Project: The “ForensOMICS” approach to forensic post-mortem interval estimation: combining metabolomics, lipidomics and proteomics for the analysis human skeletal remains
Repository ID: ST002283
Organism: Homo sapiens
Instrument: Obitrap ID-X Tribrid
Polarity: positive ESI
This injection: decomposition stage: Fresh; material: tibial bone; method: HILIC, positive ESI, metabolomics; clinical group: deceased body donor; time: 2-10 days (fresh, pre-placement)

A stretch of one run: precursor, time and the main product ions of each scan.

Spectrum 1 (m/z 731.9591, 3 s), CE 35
89.0599 (100), 133.0863 (69), 177.1124 (31), 87.0441 (26), 248.2613 (17), 445.7750 (17), 482.0211 (16), 110.1100 (15), 237.1218 (15), 358.3947 (15), 221.1383 (14)

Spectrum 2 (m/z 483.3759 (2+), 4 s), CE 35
173.4604 (100), 133.0853 (48), 199.1248 (13), 340.2086 (13), 539.6680 (12), 308.9870 (12), 429.3415 (12), 283.1745 (11), 759.8597 (11), 668.0151 (11), 369.4578 (11), 241.8938 (11), 195.4084 (10), 112.0622 (9), 144.8161 (9), 177.1113 (9), 139.6086 (9), 196.0616 (9), 152.5687 (8), 132.8325 (8), 104.9335 (8), 131.4300 (8), 136.3274 (8), 135.1537 (7), 102.4904 (6), 105.6016 (6), 102.3286 (6)

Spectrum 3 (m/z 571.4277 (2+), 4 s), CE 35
173.4621 (100), 133.0854 (98), 177.1115 (43), 221.1377 (32), 563.4140 (24), 117.0906 (22), 428.7643 (19), 766.5292 (18), 563.9163 (17), 777.1443 (16), 397.2409 (15), 372.6637 (15), 266.4626 (14), 378.1679 (13), 171.2612 (13), 178.8727 (13), 160.6712 (12), 161.4363 (11), 113.1119 (11)

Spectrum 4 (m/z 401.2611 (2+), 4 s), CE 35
173.4648 (100), 173.4560 (45), 89.0592 (40), 177.1117 (37), 133.0853 (28), 456.1944 (26), 642.6817 (23), 595.8344 (23), 483.6388 (23), 287.6479 (23), 355.4996 (22), 747.8047 (22), 246.9859 (21), 274.1193 (21), 346.9615 (21), 339.9983 (20), 222.4397 (19), 223.8158 (18), 183.5783 (17), 148.3911 (17), 120.3591 (15), 129.2130 (14), 121.2925 (14), 107.2755 (14), 126.3090 (14), 99.7614 (13), 102.0668 (11), 99.9515 (11)

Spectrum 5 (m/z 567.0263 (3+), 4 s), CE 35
173.4639 (100), 173.4548 (22), 221.1375 (16), 354.4047 (15), 463.6444 (15), 437.8329 (15), 295.6921 (14), 333.7936 (14), 745.6379 (14), 149.2114 (14), 177.1114 (13), 258.0734 (12), 259.8164 (12), 166.6089 (12), 176.3382 (12), 230.2628 (12)

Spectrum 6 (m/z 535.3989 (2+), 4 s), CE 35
173.4587 (100), 133.0853 (58), 177.1114 (26), 471.7936 (22), 814.9003 (17), 817.6148 (17), 489.8048 (16), 173.4966 (16), 210.7131 (15), 374.3668 (15), 359.2299 (15), 160.6703 (14), 311.6716 (13), 323.2217 (13), 144.8976 (12), 167.7918 (11), 122.1351 (11), 128.6286 (11), 112.0210 (10), 116.3055 (10), 108.1541 (9), 104.5033 (8)

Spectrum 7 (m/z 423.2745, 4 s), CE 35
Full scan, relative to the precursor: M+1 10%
226.1205 (100), 251.9892 (84), 246.2114 (82), 296.9054 (74)

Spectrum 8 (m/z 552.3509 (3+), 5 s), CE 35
173.4584 (100), 535.4552 (76), 177.1115 (30), 221.1376 (21), 1043.1903 (15), 740.4605 (14), 561.5228 (14), 700.1812 (13), 377.4866 (13), 288.6213 (12), 336.5636 (12), 279.5443 (12), 186.2159 (11), 402.7294 (11), 179.3323 (11), 183.2604 (11), 196.0375 (11), 192.1582 (11), 297.8466 (11), 243.4275 (11), 198.0482 (10), 204.8811 (10), 144.4491 (10)

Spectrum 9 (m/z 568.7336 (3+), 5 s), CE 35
173.4652 (100), 173.4556 (65), 177.1116 (25), 551.4495 (21), 463.3162 (15), 199.1247 (15), 908.5784 (14), 669.0921 (14), 449.4808 (13), 536.2634 (13), 140.3938 (12), 262.9782 (12), 378.3936 (12), 140.5104 (10)

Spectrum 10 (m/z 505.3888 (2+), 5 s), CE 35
133.0853 (100), 177.1114 (57), 221.1371 (41), 199.1246 (28), 591.3581 (23), 173.4563 (21), 173.4650 (19), 635.3836 (18), 503.3074 (16), 625.6658 (16), 859.4869 (15), 397.2421 (15), 912.6600 (15), 496.8743 (14), 117.0903 (14), 572.4196 (13), 185.0665 (13), 246.7635 (12), 216.1833 (12), 196.4499 (11), 190.1676 (11), 190.1783 (11), 145.2633 (11), 179.2833 (11), 210.4063 (11), 186.6428 (11), 134.0887 (10), 138.7697 (10)

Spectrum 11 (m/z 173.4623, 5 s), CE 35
140.1264 (100), 135.8284 (98), 59.9141 (97), 71.0457 (90), 157.0494 (81)

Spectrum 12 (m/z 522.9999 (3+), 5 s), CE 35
173.4594 (100), 133.0853 (46), 177.1112 (22), 221.1372 (14), 1153.2827 (11), 387.4825 (10), 231.1948 (10), 321.2411 (10), 301.7262 (9), 278.1821 (9), 626.7652 (9), 507.1754 (9), 264.7569 (9), 168.7728 (9), 195.5363 (8), 144.1663 (8), 144.8175 (7), 170.7617 (7)

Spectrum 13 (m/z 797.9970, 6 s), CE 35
133.0852 (100), 89.0593 (88), 482.2746 (46), 540.4767 (45), 229.8788 (36), 180.9425 (35), 207.7944 (35), 139.0181 (32), 87.0434 (26)

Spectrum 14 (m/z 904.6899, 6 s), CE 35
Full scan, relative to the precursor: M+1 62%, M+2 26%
808.6961 (100), 589.8004 (80), 395.9112 (77), 569.2922 (70), 452.8978 (69), 348.9037 (68), 206.1387 (65), 206.2604 (63), 335.9021 (63), 306.3329 (61), 115.9620 (60), 178.0831 (60), 94.0273 (33)

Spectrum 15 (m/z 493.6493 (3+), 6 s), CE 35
133.0853 (100), 177.1115 (87), 471.7944 (66), 318.7917 (63), 363.7895 (59), 173.4576 (57), 408.7855 (54), 489.8064 (52), 173.4652 (49), 221.1380 (39), 694.4351 (38), 617.8744 (38), 1330.1926 (37), 229.2835 (35), 650.3193 (33), 395.4875 (31), 160.4498 (28), 140.8256 (25), 153.2354 (24), 161.4825 (23), 126.5404 (23)

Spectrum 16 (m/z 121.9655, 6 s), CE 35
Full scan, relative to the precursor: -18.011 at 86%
79.0537 (100), 80.0490 (87)

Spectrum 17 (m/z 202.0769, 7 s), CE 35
202.0769 (100), 56.0652 (3), 54.9491 (3), 102.0907 (2), 66.0822 (2)

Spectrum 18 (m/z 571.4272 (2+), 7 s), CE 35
173.4645 (100), 133.0853 (80), 173.4552 (40), 177.1112 (34), 134.0886 (18), 221.1372 (18), 651.0409 (16), 671.3625 (16), 353.7941 (15), 935.9343 (15), 729.2357 (14), 601.0433 (14), 239.6153 (14), 272.8696 (14), 322.0940 (13), 130.8272 (12), 185.5947 (12), 107.4269 (11), 154.0176 (11), 140.4077 (10), 108.1838 (10)

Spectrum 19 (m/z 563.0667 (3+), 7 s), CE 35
173.4651 (100), 547.3318 (91), 177.1115 (80), 173.4543 (57), 221.1375 (26), 164.1031 (22), 394.9161 (22), 356.4746 (21), 454.1637 (21), 417.4973 (20), 809.5771 (19), 353.2164 (18), 947.8078 (18), 196.6808 (17), 636.4868 (17), 239.7526 (16), 183.4341 (16), 175.0963 (16), 274.6175 (16), 173.5321 (16), 207.3575 (16), 177.1037 (15), 224.7407 (15), 225.2701 (15), 225.5479 (15)

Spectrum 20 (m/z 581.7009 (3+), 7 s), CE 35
173.4601 (100), 147.3580 (72), 177.1114 (69), 147.3490 (64), 221.1375 (57), 282.2774 (50), 1243.7061 (49), 147.3671 (46), 147.3414 (46), 422.2405 (41), 493.1933 (38), 342.2403 (38), 188.8820 (33), 147.3755 (32), 146.4913 (31), 182.3727 (31), 142.7469 (27)

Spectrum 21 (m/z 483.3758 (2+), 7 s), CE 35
173.4652 (100), 173.4557 (61), 133.0850 (48), 177.1115 (23), 481.6645 (21), 274.1456 (18), 438.3765 (18), 353.1325 (18), 186.3499 (16), 125.0402 (16), 265.7754 (15), 141.3445 (15), 239.3780 (14), 114.2852 (14), 125.0348 (14), 96.1518 (12), 107.1987 (11)

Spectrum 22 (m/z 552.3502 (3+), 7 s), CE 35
173.4609 (100), 535.4539 (43), 177.1114 (29), 221.1376 (18), 681.7827 (13), 454.1920 (11), 503.2950 (11), 511.0235 (11), 459.7457 (11), 675.1249 (10), 239.0106 (10), 146.7875 (10), 151.2525 (9), 221.6370 (9), 150.4257 (8), 144.4885 (8), 152.4998 (8), 158.5328 (7)

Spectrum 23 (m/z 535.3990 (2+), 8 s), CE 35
173.4579 (100), 133.0853 (42), 406.7493 (31), 173.4670 (28), 177.1115 (28), 408.7890 (17), 724.0463 (16), 318.7911 (16), 489.8040 (16), 275.8458 (14), 196.8914 (14), 295.9271 (13), 617.4614 (13), 227.2561 (13), 134.0884 (13), 340.6321 (13), 399.4741 (12), 179.0065 (12), 137.8737 (10), 110.2752 (8)

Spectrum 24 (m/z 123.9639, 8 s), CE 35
112.0388 (100), 59.1568 (63), 85.2556 (59), 99.7614 (55), 52.8590 (55), 86.7552 (55), 72.8069 (54), 95.2352 (53)

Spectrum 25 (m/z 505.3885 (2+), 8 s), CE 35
173.4626 (100), 133.0852 (72), 362.2214 (41), 177.1113 (38), 221.1370 (24), 199.1242 (17), 547.3351 (16), 876.5650 (13), 117.0904 (12), 655.6423 (12), 258.1690 (12), 204.0655 (12), 263.2050 (11), 211.1801 (9), 148.0476 (9), 147.5267 (9), 152.2694 (9), 141.2978 (9), 126.0723 (8), 104.8906 (8), 99.8051 (7), 104.9336 (7), 102.2969 (7)

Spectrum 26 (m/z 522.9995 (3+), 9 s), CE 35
173.4649 (100), 133.0853 (63), 173.4557 (55), 221.1377 (35), 177.1116 (24), 199.1244 (20), 263.8015 (19), 565.3490 (18), 1345.7667 (18), 962.4525 (17), 452.0616 (16), 243.7673 (16), 173.3130 (15), 161.2508 (15), 375.4352 (15), 174.0278 (14), 142.2624 (14), 179.6868 (14), 178.3602 (13), 209.3519 (12), 155.4683 (12), 135.2228 (11)

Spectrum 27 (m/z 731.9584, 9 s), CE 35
89.0598 (100), 133.0863 (53), 87.0441 (33), 177.1127 (32), 221.1391 (16), 210.9399 (15), 427.8863 (15), 133.0811 (15), 229.1862 (14), 131.0706 (14)

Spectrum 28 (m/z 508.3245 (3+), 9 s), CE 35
491.4299 (100), 173.4571 (85), 133.0853 (83), 173.4666 (42), 177.1114 (41), 221.1378 (32), 199.1242 (24), 420.5747 (22), 1064.5515 (20), 605.0991 (19), 351.5669 (18), 196.0165 (18), 379.1694 (18), 477.2512 (17), 517.4922 (17), 280.7397 (17), 193.0341 (17), 397.6318 (17), 454.4172 (17), 305.0254 (16), 207.4778 (16), 182.6975 (15), 280.6237 (15), 214.3282 (15), 222.0536 (14), 190.2248 (14)

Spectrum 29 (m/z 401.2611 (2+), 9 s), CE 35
173.4615 (100), 89.0592 (72), 147.3627 (69), 133.0854 (68), 213.7834 (44), 147.3732 (44), 585.3788 (42), 607.9818 (42), 213.7724 (40), 147.3514 (40), 212.8216 (39), 276.6750 (39), 550.5634 (38), 147.3828 (36), 255.5446 (36), 190.3944 (35), 167.6746 (35), 190.3845 (34), 206.0939 (33), 180.4228 (31), 147.3336 (28), 147.3902 (28), 114.5924 (26), 147.3431 (26), 116.9705 (25), 113.2475 (25), 121.5113 (24), 107.5804 (23)

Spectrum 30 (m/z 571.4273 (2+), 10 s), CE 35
133.0854 (100), 173.4599 (95), 177.1114 (57), 563.4152 (31), 221.1376 (31), 428.7639 (26), 135.0891 (15), 356.0530 (14), 949.7142 (14), 134.0889 (14), 383.7923 (13), 636.3911 (13), 610.0013 (13), 587.5726 (13), 117.0903 (11), 131.0136 (10), 135.5585 (9), 113.0721 (9), 109.4262 (9), 115.1389 (8), 116.2202 (7)

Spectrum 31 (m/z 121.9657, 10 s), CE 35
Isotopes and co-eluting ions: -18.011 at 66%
94.0646 (100), 93.0568 (94), 54.8915 (87), 78.8959 (82), 57.0646 (75), 98.9611 (73), 63.9655 (71)

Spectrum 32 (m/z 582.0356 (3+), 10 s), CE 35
173.4604 (100), 177.1111 (20), 192.0868 (9), 217.2243 (9), 179.3864 (8), 159.5730 (8), 162.1941 (7), 149.2917 (7), 142.0882 (7), 173.7766 (7), 151.1721 (7)

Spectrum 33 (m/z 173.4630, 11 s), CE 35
173.4640 (100), 76.8651 (41), 100.2244 (36), 97.4419 (35), 81.4576 (35), 74.6345 (34), 54.0914 (32)

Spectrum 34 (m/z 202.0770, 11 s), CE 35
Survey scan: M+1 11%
202.0769 (100), 147.3645 (7), 147.3547 (6), 173.4638 (6), 147.3736 (5), 147.3452 (5), 173.4561 (4), 147.1381 (3), 64.5708 (3), 171.3948 (3), 66.1598 (3), 102.9779 (3), 147.3818 (3), 132.7865 (3), 156.4909 (3), 55.6801 (3)

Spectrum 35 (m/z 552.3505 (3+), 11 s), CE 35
173.4576 (100), 535.4561 (93), 177.1113 (43), 173.4669 (36), 221.1371 (23), 1458.0900 (16), 250.4885 (15), 360.5155 (15), 512.9913 (14), 1347.4125 (14), 617.4455 (14), 227.6422 (13), 283.1740 (13), 749.9725 (13), 511.5147 (12), 207.2212 (12), 254.2612 (12), 162.1801 (12), 390.8260 (11), 175.1488 (11), 188.6183 (11), 138.2378 (9)

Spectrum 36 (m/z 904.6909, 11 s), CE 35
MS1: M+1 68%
133.0852 (100), 439.2190 (72), 888.6678 (70), 374.2761 (70), 203.2562 (64), 558.0512 (64), 361.8906 (60), 241.8061 (59), 292.8140 (59), 294.7835 (59), 619.5325 (59), 502.0949 (58), 221.9509 (54), 128.0895 (45), 127.9894 (38), 117.9290 (37), 93.0228 (29)

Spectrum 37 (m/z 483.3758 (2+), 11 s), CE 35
173.4576 (100), 133.0852 (37), 173.4669 (30), 177.1116 (21), 283.1741 (18), 340.2080 (15), 221.1373 (13), 396.5764 (11), 419.9874 (11), 305.1161 (11), 283.9944 (10), 211.9781 (10), 144.6195 (10), 409.8554 (10), 394.5355 (10), 223.1384 (9), 335.2725 (9), 153.6352 (9), 176.8204 (9), 188.0536 (9), 236.5937 (9), 148.8843 (9), 232.3173 (9), 131.2877 (8), 110.3174 (8), 144.2221 (8), 126.8916 (7), 96.7365 (6)

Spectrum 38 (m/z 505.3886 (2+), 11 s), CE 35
133.0855 (100), 173.4597 (49), 177.1117 (44), 362.2228 (40), 503.3061 (21), 962.7903 (19), 221.1380 (18), 215.6204 (17), 309.5788 (17), 256.7751 (17), 297.3152 (16), 332.6009 (16), 495.7849 (16), 728.1994 (16), 217.7126 (15), 137.0475 (15), 323.9401 (15), 269.7292 (15), 235.3697 (14), 173.4673 (14), 286.6234 (14), 244.9640 (14), 170.3743 (14), 114.9555 (12), 116.3517 (12), 116.0494 (11), 107.3470 (11), 104.3229 (9)

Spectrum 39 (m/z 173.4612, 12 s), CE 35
173.4623 (100), 80.7692 (37), 57.7997 (35), 59.4912 (35), 83.3829 (35), 59.1408 (33), 156.0391 (32), 93.5375 (32), 87.3394 (31), 93.9302 (31), 168.2668 (30), 115.5558 (28)

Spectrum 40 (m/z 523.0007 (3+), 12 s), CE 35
173.4616 (100), 133.0853 (49), 221.1372 (24), 177.1115 (23), 684.6583 (12), 345.9248 (12), 296.2417 (11), 322.0497 (11), 262.7725 (11), 298.8644 (11), 256.8301 (10), 257.1927 (10), 306.7934 (9), 169.7929 (9), 189.1162 (9), 144.2202 (8)

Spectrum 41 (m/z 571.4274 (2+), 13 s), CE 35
173.4627 (100), 133.0851 (62), 221.1374 (21), 173.4537 (18), 177.1120 (17), 428.7622 (13), 741.4694 (10), 990.6529 (10), 199.6270 (9), 199.1239 (9), 292.7987 (9), 222.1416 (9), 645.9793 (8), 453.1457 (8), 185.7302 (8), 117.0901 (8), 237.7032 (8), 179.8861 (8), 185.7207 (7), 182.5446 (7), 134.0885 (6), 113.8322 (5), 112.9848 (5), 115.4911 (5)

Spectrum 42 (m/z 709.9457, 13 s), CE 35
89.0599 (100), 133.0864 (62), 87.0442 (37), 177.1120 (35), 496.2718 (26), 514.5744 (18)

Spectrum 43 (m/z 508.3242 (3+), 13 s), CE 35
173.4612 (100), 133.0853 (41), 491.4294 (37), 177.1112 (15), 239.1487 (10), 274.9056 (9), 547.3310 (9), 314.8649 (8), 299.5195 (8), 346.8232 (8), 505.7071 (8), 484.2996 (8), 370.7426 (8), 516.3563 (7), 164.1310 (6), 130.3780 (6), 138.2514 (5)

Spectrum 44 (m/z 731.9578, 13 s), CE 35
89.0599 (100), 133.0863 (85), 177.1125 (38), 87.0440 (32), 221.1384 (24), 670.6182 (22), 263.7299 (21), 434.1410 (21), 575.4925 (21), 261.0371 (20), 570.5935 (20), 114.1000 (18)

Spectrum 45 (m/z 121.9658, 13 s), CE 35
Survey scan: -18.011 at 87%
94.0650 (100), 50.9135 (75)

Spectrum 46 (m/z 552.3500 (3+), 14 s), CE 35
173.4624 (100), 535.4554 (57), 177.1115 (24), 283.1734 (14), 221.1373 (12), 1030.6604 (10), 617.7923 (10), 329.8115 (10), 559.3126 (9), 355.9746 (9), 266.7460 (8), 321.0967 (8), 282.5940 (8), 300.2676 (8), 214.4410 (8), 227.1383 (8), 227.4154 (7), 178.1184 (7), 169.0111 (7), 154.3782 (6), 141.2418 (6), 146.5463 (6), 152.4330 (6), 139.8224 (6)

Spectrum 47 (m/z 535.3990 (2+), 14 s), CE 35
133.0853 (100), 173.4583 (67), 147.3656 (58), 147.3556 (58), 147.3466 (50), 489.8062 (42), 796.6443 (40), 295.3990 (39), 440.7487 (38), 335.7753 (38), 147.3736 (35), 426.7954 (34), 270.3320 (33), 285.9808 (31), 328.7608 (31), 201.8071 (31), 147.3362 (30), 226.3518 (28), 183.1034 (27), 147.4193 (27), 137.5811 (26), 148.9332 (25), 121.2043 (25), 115.7922 (20)

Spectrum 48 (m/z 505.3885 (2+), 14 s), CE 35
133.0854 (100), 173.4572 (65), 177.1115 (55), 362.2216 (53), 173.4667 (28), 221.1373 (28), 199.1244 (19), 547.3287 (19), 860.6627 (14), 765.0145 (14), 803.8267 (14), 999.1939 (13), 679.4121 (13), 530.0797 (13), 447.0631 (13), 496.8776 (13), 321.1826 (13), 236.7427 (12), 459.2812 (12), 797.6682 (12), 517.2501 (12), 646.7490 (12), 890.7866 (12), 247.0703 (10), 174.5341 (10), 195.9173 (10), 157.4674 (10), 232.9380 (10)

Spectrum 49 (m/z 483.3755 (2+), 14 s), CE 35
173.4581 (100), 133.0852 (79), 173.4684 (34), 340.2085 (32), 177.1113 (26), 283.1748 (24), 221.1373 (19), 284.1777 (18), 593.7661 (18), 459.2834 (18), 239.1477 (17), 364.1482 (16), 308.6778 (16), 231.9508 (15), 397.2460 (15), 157.9586 (13), 174.5935 (12), 145.7442 (12), 127.2230 (12), 126.0808 (12), 128.5320 (11), 118.1935 (10), 98.0740 (8)

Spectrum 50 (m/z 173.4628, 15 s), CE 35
173.4600 (100), 138.0066 (14), 92.4607 (13), 146.1607 (13), 71.0019 (13), 98.5735 (13), 67.1041 (12), 54.6515 (12), 139.7862 (12), 104.7532 (12), 52.5452 (11)

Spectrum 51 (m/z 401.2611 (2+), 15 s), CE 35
173.4564 (100), 173.4661 (85), 133.0853 (22), 89.0591 (15), 392.4684 (13), 285.7788 (12), 211.9839 (12), 238.2847 (12), 275.0842 (12), 255.7061 (11), 200.4432 (11), 155.0189 (11), 195.5495 (11), 257.4469 (11), 139.7216 (9), 128.0087 (9), 148.1198 (8), 124.4173 (8), 128.4515 (8), 115.6144 (7), 94.9347 (7), 93.8075 (6), 92.7581 (6)
